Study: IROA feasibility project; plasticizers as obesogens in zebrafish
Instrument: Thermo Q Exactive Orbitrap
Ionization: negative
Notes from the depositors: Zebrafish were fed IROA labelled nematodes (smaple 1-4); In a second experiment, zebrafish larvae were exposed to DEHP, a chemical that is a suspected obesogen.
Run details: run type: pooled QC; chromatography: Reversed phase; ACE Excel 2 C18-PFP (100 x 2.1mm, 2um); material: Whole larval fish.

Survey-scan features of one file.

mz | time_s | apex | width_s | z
213.049 | 42 | 5.9e5 | 1 | -
179.056 | 42 | 1.5e7 | 1 | 1
225.062 | 42 | 5.5e6 | 1 | 1
89.024 | 42 | 3.2e6 | 1 | -
161.045 | 42 | 2.4e6 | 1 | -
119.035 | 42 | 1.7e6 | 1 | -
113.024 | 42 | 1.5e6 | 1 | -
143.035 | 42 | 1.3e6 | 1 | -
101.024 | 42 | 1.1e6 | 1 | -
181.072 | 42 | 7.1e5 | 1 | -
186.039 | 42 | 6.7e5 | 1 | -
71.013 | 42 | 6.1e5 | 1 | -
131.035 | 42 | 5.2e5 | 1 | -
154.062 | 43 | 1.4e7 | 1 | 1
118.051 | 43 | 1.0e7 | 1 | 1
298.114 | 43 | 2.1e6 | 1 | -
104.035 | 43 | 6.7e5 | 2 | -
168.078 | 43 | 6.5e5 | 1 | -
212.020 | 43 | 7.5e5 | 2 | -
386.715 | 43 | 6.0e5 | 1 | -
384.718 | 43 | 5.9e5 | 1 | -
166.860 | 43 | 1.1e6 | 2 | -
168.858 | 43 | 1.1e6 | 2 | -
203.021 | 43 | 3.1e6 | 2 | 1
146.946 | 43 | 1.1e6 | 5 | -
262.975 | 43 | 1.1e6 | 1 | -
325.124 | 43 | 9.3e5 | 2 | -
175.025 | 43 | 8.2e5 | 2 | -
131.046 | 43 | 7.0e5 | 2 | -
239.924 | 43 | 6.8e5 | 1 | -
318.937 | 43 | 5.9e5 | 1 | -
320.934 | 43 | 5.7e5 | 1 | -
241.921 | 43 | 5.4e5 | 1 | -
297.882 | 43 | 5.2e5 | 1 | -
299.879 | 43 | 4.8e5 | 1 | -
124.007 | 43 | 1.2e7 | 2 | 1
181.966 | 43 | 4.3e6 | 2 | 1
217.047 | 43 | 2.0e6 | 3 | -
145.061 | 43 | 2.2e7 | 2 | 1
80.974 | 43 | 4.8e6 | 3 | -
177.041 | 43 | 1.1e6 | 3 | -
181.038 | 43 | 1.0e6 | 2 | -
82.971 | 44 | 2.3e6 | 3 | -
132.030 | 44 | 9.0e5 | 2 | -
281.004 | 44 | 5.2e5 | 2 | -
215.033 | 44 | 2.2e8 | 3 | 1
193.035 | 44 | 9.9e5 | 3 | -
159.030 | 44 | 9.8e5 | 3 | -
221.030 | 44 | 7.5e5 | 2 | -
127.051 | 44 | 5.8e5 | 2 | -
367.104 | 44 | 9.6e6 | 2 | 1
223.045 | 44 | 8.0e6 | 2 | 1
213.018 | 44 | 3.0e6 | 3 | -
260.979 | 44 | 2.8e6 | 3 | 1
258.982 | 44 | 2.4e6 | 2 | 1
178.048 | 44 | 9.4e5 | 2 | -
129.019 | 44 | 7.4e5 | 4 | -
165.040 | 44 | 4.0e6 | 3 | -
195.051 | 44 | 2.3e6 | 3 | -
80.916 | 44 | 9.2e5 | 3 | -
78.918 | 44 | 8.6e5 | 3 | -
219.045 | 44 | 7.1e5 | 2 | -
163.025 | 44 | 5.8e5 | 3 | -
197.807 | 44 | 4.8e5 | 2 | -
366.108 | 44 | 2.6e6 | 2 | -
124.991 | 44 | 1.8e6 | 2 | -
269.051 | 44 | 8.9e5 | 3 | 1
353.089 | 44 | 8.1e5 | 2 | 1
197.022 | 44 | 5.5e5 | 3 | -
275.021 | 44 | 5.3e5 | 2 | -
277.037 | 45 | 1.0e7 | 2 | 1
276.040 | 45 | 2.6e6 | 2 | -
295.047 | 45 | 2.1e6 | 2 | 1
241.029 | 45 | 7.4e5 | 2 | 1
163.018 | 45 | 6.2e5 | 2 | -
187.038 | 45 | 4.9e5 | 2 | -
128.035 | 45 | 6.6e5 | 3 | -
157.027 | 45 | 6.2e5 | 2 | -
225.986 | 45 | 5.7e5 | 2 | -
177.002 | 45 | 5.5e5 | 2 | -
146.046 | 45 | 1.5e7 | 2 | 1
292.073 | 45 | 3.7e6 | 2 | 1
132.995 | 45 | 2.6e6 | 2 | 1
219.033 | 45 | 2.0e6 | 2 | 1
242.080 | 45 | 1.4e6 | 2 | 1
204.005 | 45 | 1.3e6 | 3 | -
242.051 | 45 | 1.3e6 | 3 | 1
203.067 | 45 | 1.1e6 | 3 | 1
294.051 | 45 | 4.7e5 | 2 | -
323.079 | 45 | 5.7e6 | 2 | 1
322.082 | 45 | 1.6e6 | 2 | -
131.998 | 45 | 6.2e5 | 2 | -
204.980 | 45 | 5.4e5 | 2 | -
189.021 | 46 | 1.1e6 | 2 | 1
233.011 | 46 | 1.0e6 | 2 | 1
256.059 | 46 | 6.7e5 | 2 | -
179.056 | 46 | 5.8e6 | 4 | 1
279.053 | 46 | 1.8e6 | 2 | 1
225.062 | 46 | 1.2e6 | 4 | 1
89.024 | 46 | 1.1e6 | 4 | 1
